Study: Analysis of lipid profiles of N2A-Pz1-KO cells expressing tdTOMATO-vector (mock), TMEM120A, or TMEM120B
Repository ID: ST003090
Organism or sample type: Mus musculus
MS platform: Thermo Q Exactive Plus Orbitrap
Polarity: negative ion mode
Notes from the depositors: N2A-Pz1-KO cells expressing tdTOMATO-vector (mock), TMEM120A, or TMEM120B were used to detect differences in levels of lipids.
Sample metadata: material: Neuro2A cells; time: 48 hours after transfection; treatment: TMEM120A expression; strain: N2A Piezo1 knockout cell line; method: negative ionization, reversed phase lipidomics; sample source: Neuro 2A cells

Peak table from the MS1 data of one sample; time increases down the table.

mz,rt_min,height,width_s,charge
823.7416,16.41,4.0e4,12,1
851.7655,16.42,4.9e4,10,-
1096.8927,16.43,4.9e4,18,-
850.7623,16.45,1.5e5,10,-
215.1288,16.45,4.0e4,110,-
759.7990,16.46,5.5e4,17,-
875.7742,16.47,1.0e5,11,1
203.0235,16.50,4.3e4,7,-
227.1653,16.53,4.2e4,51,-
902.8574,16.54,1.1e5,11,1
818.7623,16.54,5.0e4,11,1
930.8791,16.55,9.5e4,11,1
995.8441,16.55,9.4e4,12,-
970.7967,16.55,4.0e4,10,-
929.8759,16.58,2.7e5,12,-
969.7935,16.58,4.9e4,12,-
931.8472,16.59,4.1e4,11,-
953.8435,16.60,1.2e5,12,1
996.8123,16.60,5.3e4,12,-
773.8146,16.60,4.9e4,23,-
954.8901,16.61,1.6e5,12,1
979.8585,16.62,8.5e4,11,1
263.0716,16.65,4.3e4,132,-
227.2017,16.70,2.4e5,467,-
787.8301,16.72,7.9e4,19,-
788.8332,16.74,4.7e4,19,-
877.7898,16.76,2.1e5,11,1
286.0392,16.79,7.5e4,34,-
903.8049,16.79,9.7e4,11,-
343.2852,16.79,5.5e4,239,-
879.7962,16.79,4.2e4,11,-
904.8082,16.85,5.7e4,9,-
257.0146,16.85,4.6e4,120,-
930.8882,16.86,2.0e5,11,1
492.8887,16.86,6.3e4,274,-
278.1843,16.86,5.4e4,72,-
958.9124,16.86,5.3e4,11,-
846.7957,16.88,4.7e4,10,1
1021.8681,16.89,1.1e5,14,1
289.9927,16.89,4.0e4,80,-
